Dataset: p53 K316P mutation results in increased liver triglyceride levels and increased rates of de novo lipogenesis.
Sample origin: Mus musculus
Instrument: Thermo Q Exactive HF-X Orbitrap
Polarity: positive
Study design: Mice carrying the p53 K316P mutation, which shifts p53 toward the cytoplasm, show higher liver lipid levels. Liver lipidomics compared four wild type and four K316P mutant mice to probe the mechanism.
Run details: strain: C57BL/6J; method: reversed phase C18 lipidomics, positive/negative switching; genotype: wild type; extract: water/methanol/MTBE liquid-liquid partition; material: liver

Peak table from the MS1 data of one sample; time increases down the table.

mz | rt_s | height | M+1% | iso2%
688.588 | 698 | 6.1e6 | 50 | -
1400.319 | 698 | 3.5e6 | - | -
648.629 | 698 | 3.1e6 | - | -
690.603 | 698 | 2.8e6 | - | -
203.180 | 698 | 2.6e6 | - | -
698.595 | 698 | 1.8e6 | 57 | -
425.327 | 698 | 1.7e6 | - | -
1189.765 | 698 | 1.6e6 | 68 | -
483.368 | 698 | 1.4e6 | - | -
1080.800 | 698 | 9.3e5 | - | -
901.727 | 698 | 8.6e5 | - | -
850.784 | 698 | 6.8e5 | - | -
802.573 | 699 | 1.3e7 | 48 | -
1262.050 | 699 | 5.8e6 | 92 | -
824.556 | 699 | 4.1e6 | 49 | -
852.685 | 699 | 4.0e6 | - | -
1288.065 | 699 | 3.1e6 | 74 | -
420.324 | 699 | 2.8e6 | - | -
804.670 | 699 | 2.3e6 | - | -
619.565 | 699 | 2.2e6 | - | -
830.691 | 699 | 1.9e6 | - | -
616.603 | 699 | 1.5e6 | - | -
848.771 | 699 | 1.3e6 | - | -
682.635 | 699 | 1.3e6 | - | -
849.703 | 699 | 1.1e6 | - | -
1108.785 | 699 | 1.0e6 | - | -
832.625 | 699 | 9.8e5 | - | -
724.607 | 699 | 9.7e5 | - | -
358.368 | 699 | 9.2e5 | - | -
551.504 | 700 | 2.8e7 | 37 | 8
591.496 | 700 | 1.9e7 | 37 | 9
595.530 | 700 | 1.3e7 | 42 | -
801.656 | 700 | 1.1e7 | - | -
744.626 | 700 | 7.6e6 | 54 | -
718.611 | 700 | 7.1e6 | 47 | -
586.541 | 700 | 5.5e6 | - | -
1186.019 | 700 | 4.4e6 | 85 | -
778.656 | 700 | 4.2e6 | 49 | -
898.786 | 700 | 2.5e6 | - | -
902.815 | 700 | 1.7e6 | 58 | -
